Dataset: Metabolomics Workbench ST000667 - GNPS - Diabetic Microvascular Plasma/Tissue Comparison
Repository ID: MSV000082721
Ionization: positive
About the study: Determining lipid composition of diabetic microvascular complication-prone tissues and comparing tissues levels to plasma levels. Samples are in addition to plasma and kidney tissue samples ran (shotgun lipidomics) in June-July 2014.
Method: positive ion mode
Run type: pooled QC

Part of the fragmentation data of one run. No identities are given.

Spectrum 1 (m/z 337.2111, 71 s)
59.063/100
133.064/10
159.117/7
216.947/7
256.965/6
279.088/5
279.113/6
337.212/28

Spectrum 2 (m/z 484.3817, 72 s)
69.049/3
89.059/8
119.084/2
131.067/2
133.085/10
133.098/4
141.158/3
175.016/9
177.109/5
185.193/8
273.247/3
290.273/4
327.204/14
355.192/4
397.202/4
411.266/43
416.209/5
467.237/11
467.355/50
482.865/3
484.381/100

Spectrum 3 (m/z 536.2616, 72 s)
105.070/24
119.051/5
133.067/8
279.117/14
281.049/17
337.025/19
393.085/38
399.181/15
449.152/34
519.234/100
536.258/36

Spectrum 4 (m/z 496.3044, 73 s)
83.085/8
100.114/100
133.069/5
184.076/55
263.137/14
273.026/21
305.094/30
397.200/68
399.303/26
479.202/42
479.253/37

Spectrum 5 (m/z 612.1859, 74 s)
223.049/8
271.207/5
279.114/22
335.177/12
483.033/6
539.099/27
595.160/100
612.187/58

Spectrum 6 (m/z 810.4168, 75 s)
263.129/6
397.200/100
414.230/4
616.177/31
810.418/7

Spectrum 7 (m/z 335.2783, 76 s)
59.070/17
89.065/8
116.968/10
195.034/100
195.123/19
256.963/43
256.975/7
317.247/16

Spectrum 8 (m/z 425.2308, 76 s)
85.028/11
85.038/5
86.033/5
108.090/6
133.064/100
135.078/25
141.088/12
159.109/6
177.129/12
187.110/11
200.970/6
233.115/15
249.109/7
271.948/5
291.159/59
425.226/21

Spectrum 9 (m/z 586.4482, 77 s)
59.063/1
89.058/4
133.086/9
177.112/3
287.260/1
371.233/1
415.249/28
512.200/1
526.227/1
569.427/11
586.451/100

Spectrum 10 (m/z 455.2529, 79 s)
59.064/74
119.085/34
283.179/10
397.211/6
455.246/100

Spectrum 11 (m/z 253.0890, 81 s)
59.063/39
116.968/75
134.979/6
195.036/100
253.088/12

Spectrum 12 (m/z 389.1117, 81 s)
116.968/27
134.978/4
195.036/100
207.033/14
223.063/14
281.052/11
297.081/5
371.055/18

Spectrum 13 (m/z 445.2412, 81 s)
59.064/28
256.990/6
296.992/5
340.988/3
363.209/3
428.217/13
428.239/5
445.239/100

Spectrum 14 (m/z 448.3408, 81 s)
223.051/9
279.115/5
319.051/7
335.177/5
375.113/17
431.174/100
448.342/16

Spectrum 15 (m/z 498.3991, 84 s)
89.060/7
113.135/2
133.086/11
177.112/5
184.072/10
185.081/6
186.074/3
195.040/2
221.141/2
283.171/1
327.202/28
372.965/2
438.191/3
481.372/25
498.399/100

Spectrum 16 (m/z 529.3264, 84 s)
59.062/18
195.034/3
335.116/5
340.303/3
387.287/11
388.293/37
409.177/4
476.288/3
529.321/100

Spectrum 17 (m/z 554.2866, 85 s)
281.049/5
354.280/4
355.069/7
371.095/13
371.114/4
413.270/100
496.326/8
554.287/73

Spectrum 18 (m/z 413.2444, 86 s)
59.064/52
146.870/11
190.928/10
232.981/59
250.994/37
266.057/6
267.003/9
293.003/100
311.017/43
311.061/6
329.022/10
353.022/10

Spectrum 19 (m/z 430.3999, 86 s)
59.062/53
119.085/20
133.060/7
267.166/10
279.160/19
285.169/8
329.184/11
384.326/9
413.248/7
430.398/100

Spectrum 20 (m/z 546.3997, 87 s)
89.061/3
121.064/2
133.086/7
165.093/3
177.110/5
184.073/15
209.122/3
247.206/6
291.232/9
335.253/2
359.199/2
403.231/10
426.150/2
485.352/2
528.349/3
529.270/3
529.369/41
546.397/100

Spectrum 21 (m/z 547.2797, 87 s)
59.063/19
89.057/2
90.064/1
116.973/1
119.084/5
121.059/1
133.084/1
177.113/2
184.074/3
195.035/7
248.204/2
291.232/4
292.238/1
383.141/5
401.156/1
403.227/2
425.145/3
427.012/9
443.161/1
487.015/5
512.172/4
529.376/5
530.346/2
530.378/9
530.406/1
547.278/100

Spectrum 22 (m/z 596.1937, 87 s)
117.011/6
415.145/6
493.094/5
523.107/39
549.150/5
579.167/100
596.194/30

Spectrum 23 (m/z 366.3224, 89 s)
89.061/21
133.085/18
195.121/96
196.040/4
199.208/4
247.966/5
265.972/5
306.011/5
307.268/13
325.119/4
331.255/9
331.278/4
348.189/10
348.300/7
349.203/8
349.294/100
366.324/49

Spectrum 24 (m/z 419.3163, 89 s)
59.063/6
71.087/7
73.032/5
89.058/9
149.022/27
157.089/17
161.099/30
162.099/37
162.113/7
177.113/18
195.036/12
207.039/12
221.141/25
224.078/50
298.927/24
298.953/10
318.198/100
326.713/55
384.155/27
384.249/16
397.255/6
415.256/11

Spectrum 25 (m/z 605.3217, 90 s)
59.064/7
116.966/1
119.085/1
195.033/3
217.020/14
411.050/11
411.102/3
425.159/4
443.155/2
605.322/100

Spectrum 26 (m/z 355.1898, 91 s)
59.062/19
59.068/3
83.088/14
117.066/12
119.083/53
129.070/9
144.091/27
159.114/47
159.128/7
166.078/10
179.085/5
187.109/5
190.905/21
193.915/5
199.072/16
205.124/11
205.143/16
221.119/17
225.104/11
273.182/6
355.195/100

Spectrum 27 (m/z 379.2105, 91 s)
149.023/28
172.947/22
214.953/58
214.969/14
217.019/100
232.963/28
256.999/10
258.941/20
274.974/5
275.009/15
276.967/5

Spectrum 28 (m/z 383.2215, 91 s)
59.067/52
79.060/20
81.074/14
115.074/57
119.084/100
119.091/66
130.931/43
145.103/9
172.943/60
177.166/20
207.030/38
207.045/22
218.942/22
218.968/45
225.053/23
249.151/77
254.949/48
282.140/70
322.995/41
323.023/41
323.166/68
366.211/29

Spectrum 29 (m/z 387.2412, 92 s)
195.039/5
267.164/100
285.172/47
303.178/5
327.187/19
327.212/5
327.233/5
331.126/6
345.197/17

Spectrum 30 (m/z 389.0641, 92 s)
116.968/34
134.980/7
195.036/100
371.052/19
389.067/7
